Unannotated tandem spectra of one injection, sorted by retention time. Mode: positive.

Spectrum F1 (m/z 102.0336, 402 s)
79.0166 / 21; 88.0242 / 96; 89.0853 / 8; 97.0283 / 100; 99.1034 / 29; 100.0318 / 20

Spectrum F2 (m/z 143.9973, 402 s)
84.9776 / 100; 101.0723 / 85; 106.9657 / 85; 111.0356 / 82; 120.0449 / 28; 121.9649 / 76; 143.9971 / 76

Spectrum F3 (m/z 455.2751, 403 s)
164.1082 / 36; 174.1406 / 21; 194.9400 / 14; 211.9030 / 25; 218.9227 / 15; 222.9413 / 21; 243.9299 / 15; 265.1693 / 16; 282.9950 / 20; 284.9682 / 12; 291.9605 / 23; 316.8021 / 7; 329.8379 / 16; 337.8797 / 22; 357.8401 / 6; 360.2169 / 16; 367.8367 / 26; 372.9789 / 8; 381.6866 / 5; 389.2427 / 14; 405.2612 / 16; 406.8475 / 5; 431.3197 / 2; 441.3270 / 11; 455.2802 / 100

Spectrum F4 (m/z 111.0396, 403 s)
80.0200 / 52; 87.0073 / 99; 97.0290 / 100; 99.0085 / 63; 99.9483 / 75

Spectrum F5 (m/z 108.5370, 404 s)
87.0028 / 65; 95.9974 / 62; 96.1650 / 25; 97.5142 / 100; 98.5122 / 97

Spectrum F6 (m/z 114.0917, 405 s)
109.1334 / 12; 114.0905 / 100

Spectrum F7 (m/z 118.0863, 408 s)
92.9943 / 6; 118.0867 / 100

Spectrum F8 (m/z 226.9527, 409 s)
90.9771 / 100; 116.9698 / 43; 132.8911 / 47; 158.9665 / 42; 168.0301 / 37; 177.0195 / 38; 202.9928 / 31; 206.9861 / 33; 226.9512 / 47

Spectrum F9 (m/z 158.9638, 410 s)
90.9771 / 100; 93.9900 / 39; 102.0922 / 49; 112.9563 / 49; 114.9682 / 44; 131.9760 / 40; 134.9870 / 38

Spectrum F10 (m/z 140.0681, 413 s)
80.9456 / 51; 82.0277 / 37; 102.9679 / 75; 140.0671 / 100

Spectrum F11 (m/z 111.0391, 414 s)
79.0232 / 31; 86.9424 / 22; 87.0038 / 100; 88.0233 / 85; 89.0065 / 25; 96.0051 / 29; 96.8739 / 9; 97.0273 / 58; 97.0951 / 13; 97.9176 / 15; 97.9943 / 36; 98.0455 / 24; 99.0148 / 34; 100.0059 / 35; 101.0844 / 6; 105.0112 / 38; 107.0089 / 27

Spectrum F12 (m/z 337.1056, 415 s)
83.0191 / 34; 84.9850 / 45; 89.0601 / 35; 107.9652 / 22; 136.1397 / 22; 151.0926 / 70; 179.0515 / 29; 194.0002 / 14; 241.2268 / 32; 258.2773 / 35; 264.1440 / 28; 281.1419 / 38; 288.9688 / 29; 302.1014 / 18; 308.0947 / 31; 319.2863 / 100; 319.3228 / 38; 320.2875 / 29; 335.2179 / 29; 337.1059 / 47

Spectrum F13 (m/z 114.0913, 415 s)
96.0305 / 31; 114.0909 / 100

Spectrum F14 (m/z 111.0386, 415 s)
77.9195 / 32; 79.0166 / 25; 97.0285 / 37; 98.9630 / 23; 99.0104 / 100; 102.0339 / 40

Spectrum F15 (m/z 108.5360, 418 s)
86.9665 / 42; 87.0055 / 31; 88.0171 / 13; 90.9450 / 31; 96.0129 / 100; 98.9472 / 26

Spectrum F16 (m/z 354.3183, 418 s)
95.0143 / 58; 121.0687 / 34; 147.0861 / 23; 158.9591 / 44; 159.1195 / 78; 161.0134 / 36; 182.0995 / 47; 199.1031 / 42; 200.1283 / 25; 213.1462 / 32; 218.9138 / 48; 282.1127 / 32; 287.8951 / 41; 288.9147 / 99; 296.2800 / 47; 327.0851 / 32; 331.2826 / 54; 331.3196 / 75; 338.2670 / 25; 352.2475 / 16; 354.3209 / 100

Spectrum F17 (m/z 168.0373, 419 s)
85.1060 / 34; 91.1138 / 43; 151.0935 / 27; 168.0373 / 100

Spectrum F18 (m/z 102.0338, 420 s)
79.0183 / 100; 85.0620 / 23; 88.0214 / 78; 89.0252 / 52; 90.0240 / 13; 91.0303 / 30; 97.0275 / 96; 97.1362 / 13

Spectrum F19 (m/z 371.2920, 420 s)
182.1222 / 51; 200.1284 / 100; 218.9343 / 38; 242.1384 / 30; 243.1417 / 32; 264.9749 / 35; 329.9496 / 11; 354.2658 / 37; 355.2610 / 12; 369.2523 / 33

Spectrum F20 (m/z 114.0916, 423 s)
102.5104 / 23; 106.9842 / 18; 112.5194 / 26; 114.0932 / 100

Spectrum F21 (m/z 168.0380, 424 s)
108.9112 / 33; 132.4377 / 55; 151.0104 / 100; 166.4619 / 32

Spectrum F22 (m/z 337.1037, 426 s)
142.0643 / 33; 170.2019 / 61; 195.0316 / 37; 205.1314 / 19; 206.0549 / 43; 234.9267 / 29; 256.1540 / 39; 287.2716 / 22; 293.0791 / 53; 302.0635 / 24; 314.9261 / 59; 337.1062 / 100

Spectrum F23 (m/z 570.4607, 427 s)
133.0830 / 48; 177.1203 / 21; 224.0916 / 36; 226.9605 / 20; 254.8830 / 5; 264.8716 / 39; 296.1057 / 38; 302.1224 / 22; 328.2045 / 22; 353.2110 / 45; 365.2298 / 28; 371.2285 / 59; 371.2725 / 20; 372.2269 / 19; 373.2363 / 41; 431.5015 / 30; 437.1899 / 26; 454.7585 / 34; 473.8840 / 38; 475.0921 / 15; 489.2086 / 11; 506.2520 / 22; 536.9955 / 25; 570.4609 / 100

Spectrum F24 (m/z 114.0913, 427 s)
92.0460 / 41; 96.0812 / 31; 104.9034 / 3; 114.0932 / 100

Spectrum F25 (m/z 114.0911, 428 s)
77.3782 / 23; 114.0916 / 100

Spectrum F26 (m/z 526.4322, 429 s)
133.0853 / 100; 140.0668 / 32; 168.1128 / 38; 201.0491 / 34; 263.9180 / 40; 271.9683 / 22; 323.7931 / 49; 327.1982 / 79; 327.2651 / 13; 328.2044 / 26; 328.9683 / 30; 352.7888 / 26; 375.8446 / 29; 381.3294 / 26; 382.3277 / 34; 384.2426 / 36; 415.2144 / 26; 429.0396 / 29; 430.7873 / 46; 451.4999 / 41; 464.9981 / 47; 466.0962 / 33; 509.4097 / 42; 520.5120 / 35

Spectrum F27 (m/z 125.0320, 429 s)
89.9373 / 42; 125.0336 / 100

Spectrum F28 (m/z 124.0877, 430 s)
90.8616 / 31; 124.0848 / 100

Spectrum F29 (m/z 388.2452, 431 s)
122.0001 / 13; 176.1031 / 91; 206.8890 / 72; 213.1317 / 96; 223.0630 / 100; 232.9290 / 91; 258.9135 / 85; 261.0483 / 91; 276.1247 / 57; 277.1265 / 33; 292.8648 / 46; 331.1353 / 98; 331.9062 / 89; 361.8827 / 72

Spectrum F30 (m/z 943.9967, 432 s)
140.0692 / 35; 151.9281 / 5; 206.8948 / 35; 216.9222 / 49; 295.0018 / 32; 310.8927 / 58; 330.8062 / 43; 359.1877 / 48; 388.2081 / 31; 410.9398 / 32; 452.8442 / 57; 468.0511 / 29; 504.7591 / 26; 509.7378 / 36; 522.8369 / 21; 524.7523 / 30; 547.1595 / 38; 565.8565 / 23; 572.6961 / 33; 602.6595 / 5; 660.7326 / 18; 729.6694 / 5; 742.4896 / 38; 762.7991 / 34; 783.6554 / 15; 787.5279 / 17; 794.5673 / 50; 842.6986 / 46; 867.3272 / 13; 889.0593 / 32; 904.4539 / 34; 913.0054 / 10; 927.6422 / 21; 932.8626 / 26; 943.9925 / 100

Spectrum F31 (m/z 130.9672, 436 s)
98.0121 / 12; 108.9818 / 22; 111.0255 / 68; 113.9643 / 100; 116.9720 / 52; 120.0297 / 70

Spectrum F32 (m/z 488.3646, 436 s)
150.1006 / 34; 216.9153 / 25; 226.9483 / 34; 232.1347 / 23; 254.1501 / 38; 272.8475 / 19; 282.8310 / 23; 286.9683 / 15; 291.2271 / 26; 318.0735 / 23; 356.8591 / 22; 369.1073 / 10; 438.7788 / 26; 442.6517 / 34; 486.1220 / 11; 488.3593 / 100

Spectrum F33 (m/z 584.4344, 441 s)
112.0730 / 34; 158.0432 / 24; 158.9617 / 27; 162.0824 / 17; 177.1124 / 25; 214.9846 / 21; 262.9211 / 41; 279.8537 / 23; 285.0657 / 33; 311.3101 / 8; 319.8419 / 21; 321.1588 / 37; 345.3091 / 35; 378.7951 / 31; 396.8217 / 25; 399.2092 / 31; 419.9717 / 44; 421.2560 / 23; 425.3297 / 34; 432.7455 / 20; 442.9660 / 33; 448.7166 / 22; 468.0428 / 10; 483.0724 / 25; 500.8099 / 15; 506.3416 / 13; 518.5821 / 26; 521.1793 / 37; 529.0648 / 31; 539.4401 / 34; 542.7557 / 26; 555.7353 / 22; 567.4060 / 34; 574.1292 / 36; 581.4307 / 13; 584.4329 / 100

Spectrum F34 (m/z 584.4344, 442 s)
151.0202 / 57; 241.2206 / 100; 262.8306 / 58; 266.8097 / 63; 290.1460 / 63; 297.1223 / 72; 337.1382 / 54; 343.1731 / 85; 358.7618 / 52; 370.8050 / 97; 371.2300 / 76; 400.2859 / 67; 412.1090 / 57; 419.8409 / 52; 424.1001 / 9; 437.2395 / 78; 451.2420 / 61; 453.2078 / 76; 457.0034 / 46; 464.7451 / 60; 481.2166 / 57; 483.8280 / 54; 497.9884 / 48; 498.2058 / 25; 502.7375 / 24; 514.7903 / 51; 539.4210 / 66; 543.7698 / 96; 567.3988 / 58; 568.3936 / 78; 582.3603 / 67; 584.4379 / 81

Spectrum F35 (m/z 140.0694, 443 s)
115.9679 / 36; 118.8543 / 6; 120.9790 / 21; 126.9682 / 29; 140.0655 / 100

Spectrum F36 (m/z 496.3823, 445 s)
80.9455 / 28; 103.0787 / 19; 145.1300 / 3; 158.9664 / 24; 196.9852 / 21; 208.1488 / 4; 213.2244 / 13; 221.0099 / 28; 221.7997 / 16; 226.9512 / 27; 273.9221 / 12; 314.8375 / 23; 331.7791 / 25; 338.1096 / 19; 367.7982 / 15; 384.8464 / 20; 389.7994 / 11; 401.2487 / 7; 408.8946 / 23; 428.0350 / 32; 446.3355 / 13; 451.3624 / 28; 469.3675 / 23; 478.8295 / 12; 493.9813 / 9; 496.3838 / 100

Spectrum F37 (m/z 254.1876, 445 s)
187.9999 / 27; 196.1045 / 33; 232.1406 / 42; 254.1904 / 100

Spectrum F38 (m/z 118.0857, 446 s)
105.0886 / 30; 115.7368 / 12; 118.0853 / 100

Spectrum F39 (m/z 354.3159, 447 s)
81.0332 / 92; 90.9733 / 64; 101.0563 / 64; 113.0810 / 56; 126.1340 / 78; 186.8595 / 67; 216.9240 / 50; 218.1115 / 72; 219.1814 / 91; 265.8622 / 56; 270.8218 / 83; 288.8503 / 44; 288.9382 / 100; 306.8709 / 66; 313.2910 / 89; 326.8872 / 47; 331.3096 / 73; 332.1341 / 22; 349.3245 / 92; 354.3118 / 80

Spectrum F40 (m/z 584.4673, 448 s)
133.0836 / 29; 145.0869 / 31; 155.0928 / 55; 177.1200 / 43; 187.8881 / 32; 243.8426 / 26; 260.9580 / 27; 276.8383 / 16; 302.8168 / 34; 320.8696 / 20; 322.8668 / 20; 327.1999 / 33; 371.2283 / 48; 399.8799 / 25; 415.2259 / 24; 427.7922 / 12; 431.1663 / 25; 462.8009 / 16; 466.8984 / 15; 468.8205 / 28; 497.8991 / 32; 514.7943 / 16; 536.7458 / 6; 550.0500 / 24; 558.1502 / 31; 566.9816 / 19; 567.4171 / 27; 572.1672 / 29; 584.4654 / 100

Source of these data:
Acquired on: maXis
Run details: run type: blank; method: C18 positive ESI, maXis Q-TOF
Study: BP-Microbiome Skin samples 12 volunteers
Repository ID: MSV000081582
